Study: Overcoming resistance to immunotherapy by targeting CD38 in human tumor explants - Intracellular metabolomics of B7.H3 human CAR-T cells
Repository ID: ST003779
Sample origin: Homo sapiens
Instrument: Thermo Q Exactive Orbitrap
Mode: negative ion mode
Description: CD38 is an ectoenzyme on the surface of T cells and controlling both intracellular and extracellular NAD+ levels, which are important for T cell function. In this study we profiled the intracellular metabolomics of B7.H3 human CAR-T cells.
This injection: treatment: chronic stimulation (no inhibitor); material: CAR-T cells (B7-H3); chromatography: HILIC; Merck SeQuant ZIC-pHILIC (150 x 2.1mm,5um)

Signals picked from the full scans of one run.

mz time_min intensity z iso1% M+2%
364.889 16.48 2.0e5 - - -
172.970 16.54 3.4e5 - - -
293.175 16.58 1.8e6 - - -
255.232 16.58 7.4e5 - - -
233.924 16.58 4.3e5 - - -
194.939 16.58 4.2e5 - - -
370.869 16.58 3.4e5 1 26 -
234.921 16.58 2.9e5 - - -
236.105 16.58 2.2e5 1 15 -
94.993 16.66 4.6e5 - - -
288.908 16.68 5.1e5 - - -
242.961 16.68 3.5e5 - - -
94.993 16.72 4.5e5 - - -
254.919 16.72 2.1e5 - - -
116.959 16.74 1.9e5 - - -
100.985 16.82 1.1e6 - - -
100.985 16.88 1.6e6 - - -
95.980 16.88 1.1e6 - - -
98.967 16.88 9.6e5 - - -
96.977 16.88 7.6e5 - - -
138.987 16.88 4.3e5 - - -
235.953 16.88 3.2e5 - - -
313.931 16.98 3.0e5 - - -
281.150 16.98 2.0e5 1 22 -
244.905 17.02 3.6e5 - - -
204.913 17.02 2.5e5 - - -
310.877 17.04 3.0e5 - - -
96.970 17.08 1.2e6 - - -
416.841 17.08 2.7e5 - - -
95.980 17.12 6.8e5 - - -
640.780 17.12 2.5e5 - - -
673.768 17.12 1.8e5 - - -
156.944 17.16 2.0e5 - - -
726.749 17.16 1.9e5 - - -
178.934 17.18 2.0e5 - - -
100.989 17.20 2.5e5 - - -
82.974 17.22 2.7e5 - - -
200.957 17.24 2.9e5 - - -
168.973 17.24 1.9e5 - - -
220.918 17.28 1.0e6 - - -
373.884 17.28 5.1e5 - - -
162.904 17.28 3.9e5 - - -
246.897 17.30 1.9e6 - - -
180.926 17.30 1.8e6 - - -
162.951 17.30 7.8e5 - - -
91.022 17.30 4.5e5 - - -
394.851 17.30 4.0e5 - - -
185.975 17.30 3.4e5 - - -
142.982 17.30 3.3e5 - - -
229.025 17.30 2.5e5 - - -
188.956 17.32 1.0e6 - - -
82.974 17.32 8.3e5 - - -
168.961 17.32 4.1e5 - - -
449.860 17.33 7.7e5 - - -
248.894 17.33 5.8e5 - - -
230.947 17.33 4.4e5 - - -
739.428 17.35 8.4e5 - - -
782.077 17.35 7.0e5 - - -
929.372 17.35 7.0e5 - - -
254.928 17.35 5.8e5 - - -
163.015 17.35 5.6e5 - - -
376.887 17.35 5.3e5 - - -
158.944 17.35 3.1e5 - - -
162.953 17.37 2.0e6 - - -
256.926 17.37 1.4e6 - - -
91.739 17.37 5.2e5 - - -
180.970 17.37 4.6e5 - - -
402.883 17.39 1.1e6 - - -
498.818 17.39 7.5e5 - - -
182.923 17.39 6.6e5 - - -
228.839 17.39 4.0e5 - - -
352.862 17.41 2.0e6 - - -
162.967 17.41 1.8e6 - - -
190.954 17.41 1.7e6 - - -
270.942 17.41 1.3e6 - - -
369.385 17.41 8.7e5 - - -
294.917 17.41 8.6e5 - - -
354.859 17.41 7.0e5 - - -
262.919 17.41 5.7e5 - - -
826.231 17.43 9.2e5 - - -
93.859 17.43 6.1e5 - - -
612.848 17.43 5.9e5 - - -
74.962 17.43 4.1e5 - - -
697.107 17.45 1.7e6 - - -
296.918 17.45 1.5e6 - - -
773.250 17.45 1.1e6 - - -
759.760 17.45 1.1e6 - - -
204.970 17.45 1.0e6 - - -
661.774 17.45 9.9e5 - - -
694.760 17.45 9.5e5 - - -
846.229 17.45 6.9e5 - - -
72.534 17.45 4.2e5 - - -
286.890 17.47 2.0e6 - - -
944.692 17.47 1.5e6 - - -
458.825 17.47 1.1e6 - - -
861.052 17.47 1.1e6 - - -
310.934 17.47 1.1e6 - - -
705.772 17.47 1.0e6 - - -
124.971 17.47 1.0e6 - - -
87.972 17.47 8.0e5 - - -
817.732 17.47 7.6e5 - - -
803.743 17.47 7.0e5 - - -
335.397 17.49 1.8e6 - - -
387.878 17.49 1.6e6 - - -
402.371 17.49 1.1e6 - - -
899.208 17.49 9.6e5 - - -
139.994 17.49 8.3e5 - - -
83.725 17.49 5.3e5 - - -
74.033 17.49 4.1e5 - - -
294.920 17.51 1.7e6 - - -
392.854 17.51 1.3e6 - - -
76.198 17.51 1.2e6 - - -
653.794 17.51 1.1e6 - - -
323.904 17.51 1.1e6 - - -
866.063 17.51 9.8e5 - - -
523.857 17.51 9.4e5 - - -
228.947 17.51 8.7e5 - - -
242.944 17.51 6.5e5 - - -
909.711 17.53 1.8e6 1 28 -
343.896 17.53 1.6e6 - - -
916.036 17.53 1.2e6 - - -
980.012 17.53 1.1e6 - - -
351.889 17.53 9.1e5 - - -
334.922 17.53 7.7e5 - - -
99.746 17.53 6.5e5 - - -
83.789 17.53 4.5e5 - - -
888.043 17.54 1.8e6 - - -
919.700 17.54 1.7e6 - - -
972.685 17.54 1.6e6 - - -
362.891 17.54 1.5e6 - - -
830.737 17.54 1.2e6 - - -
123.971 17.54 1.1e6 - - -
614.301 17.54 1.1e6 - - -
222.926 17.54 8.1e5 - - -
967.182 17.54 7.9e5 - - -
586.817 17.54 7.3e5 - - -
874.049 17.56 1.9e6 - - -
100.001 17.56 1.6e6 - - -
376.887 17.56 1.3e6 - - -
331.893 17.56 1.3e6 - - -
165.973 17.56 1.3e6 - - -
349.389 17.56 1.1e6 - - -
774.752 17.56 1.1e6 - - -
547.325 17.56 7.8e5 - - -
957.684 17.56 7.6e5 - - -
93.861 17.56 6.8e5 - - -
97.526 17.56 6.6e5 - - -
179.986 17.56 6.2e5 - - -
255.232 17.56 4.6e5 - - -
303.908 17.58 1.9e6 - - -
540.818 17.58 1.5e6 - - -
811.737 17.58 1.5e6 - - -
373.884 17.58 1.4e6 - - -
356.903 17.58 1.3e6 - - -
354.892 17.58 1.1e6 - - -
409.381 17.58 8.6e5 - - -
207.953 17.58 8.6e5 - - -
687.280 17.58 8.5e5 - - -
858.733 17.58 8.4e5 - - -
376.906 17.58 7.4e5 - - -
87.714 17.58 5.8e5 - - -
208.954 17.58 4.9e5 - - -
661.449 17.60 1.9e6 - - -
855.728 17.60 1.8e6 - - -
931.359 17.60 1.7e6 - - -
655.290 17.60 1.5e6 2 70 -
795.416 17.60 1.5e6 - - -
417.861 17.60 1.4e6 - - -
940.693 17.60 1.3e6 - - -
646.787 17.60 1.1e6 - - -
966.681 17.60 1.0e6 - - -
87.974 17.60 9.1e5 - - -
923.699 17.60 7.3e5 - - -
684.444 17.60 6.6e5 - - -
626.129 17.60 6.6e5 - - -
72.534 17.60 3.9e5 - - -
984.175 17.62 2.0e6 - - -
852.721 17.62 1.9e6 - - -
79.864 17.62 1.8e6 - - -
70.313 17.62 1.7e6 - - -
171.960 17.62 1.6e6 - - -
76.200 17.62 1.5e6 - - -
334.879 17.62 1.3e6 - - -
70.311 17.62 1.2e6 - - -
740.262 17.62 8.6e5 - - -
489.852 17.62 7.6e5 - - -
93.860 17.62 6.9e5 - - -
145.979 17.62 6.9e5 - - -
328.890 17.62 6.6e5 - - -
219.175 17.62 6.3e5 - - -
163.994 17.62 4.2e5 - - -
845.395 17.64 2.0e6 - - -
378.885 17.64 1.4e6 - - -
73.977 17.64 1.3e6 - - -
979.678 17.64 1.3e6 - - -
82.085 17.64 1.1e6 - - -
85.752 17.64 1.1e6 - - -
85.750 17.64 1.0e6 - - -
474.846 17.64 9.5e5 - - -
102.990 17.64 9.3e5 - - -
